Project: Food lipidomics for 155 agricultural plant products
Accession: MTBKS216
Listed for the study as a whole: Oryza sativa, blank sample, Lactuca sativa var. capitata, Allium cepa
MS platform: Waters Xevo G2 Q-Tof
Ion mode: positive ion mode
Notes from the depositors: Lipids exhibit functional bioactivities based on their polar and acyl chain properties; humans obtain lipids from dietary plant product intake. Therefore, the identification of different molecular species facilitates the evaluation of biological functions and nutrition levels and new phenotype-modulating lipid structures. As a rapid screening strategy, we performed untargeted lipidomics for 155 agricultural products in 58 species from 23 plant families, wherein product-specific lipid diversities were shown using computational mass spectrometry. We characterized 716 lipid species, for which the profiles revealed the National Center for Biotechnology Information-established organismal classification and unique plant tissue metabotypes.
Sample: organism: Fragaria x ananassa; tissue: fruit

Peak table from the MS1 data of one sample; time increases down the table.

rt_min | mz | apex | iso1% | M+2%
14.02 | 195.123 | 2.5e2 | - | -
14.02 | 155.973 | 2.2e2 | - | -
14.03 | 170.126 | 4.7e2 | - | -
14.04 | 170.132 | 3.2e2 | - | -
14.06 | 197.004 | 3.8e2 | - | -
14.06 | 190.951 | 3.0e2 | - | -
14.06 | 147.927 | 6.7e2 | - | -
14.07 | 190.960 | 6.8e2 | - | -
14.08 | 188.957 | 6.0e2 | - | -
14.08 | 169.129 | 2.9e2 | - | -
14.08 | 187.123 | 2.2e2 | - | -
14.09 | 128.106 | 2.5e2 | - | -
14.09 | 113.070 | 3.0e2 | - | -
14.12 | 197.001 | 4.3e2 | - | -
14.12 | 103.954 | 2.5e2 | - | -
14.13 | 207.156 | 2.2e2 | - | -
14.13 | 171.148 | 6.4e2 | - | -
14.14 | 128.111 | 3.2e2 | - | -
14.14 | 149.020 | 2.3e2 | - | -
14.16 | 190.957 | 5.6e2 | - | -
14.16 | 185.156 | 2.9e2 | - | -
14.19 | 188.957 | 7.6e2 | - | -
14.19 | 144.985 | 8.1e2 | - | -
14.19 | 190.960 | 5.9e2 | - | -
14.19 | 151.123 | 2.9e2 | - | -
14.19 | 149.024 | 2.8e2 | - | -
14.19 | 169.121 | 2.3e2 | - | -
14.20 | 279.084 | 2.5e2 | - | -
14.20 | 197.002 | 2.2e2 | - | -
14.20 | 141.958 | 3.5e2 | - | -
14.20 | 129.101 | 2.3e2 | - | -
14.21 | 128.109 | 3.3e2 | - | -
14.21 | 170.133 | 2.7e2 | - | -
14.21 | 129.105 | 2.7e2 | - | -
14.21 | 169.134 | 2.4e2 | - | -
14.22 | 103.957 | 2.5e2 | - | -
14.23 | 239.165 | 2.2e2 | - | -
14.23 | 199.169 | 2.4e2 | - | -
14.25 | 169.136 | 3.6e2 | - | -
14.25 | 153.087 | 2.7e2 | - | -
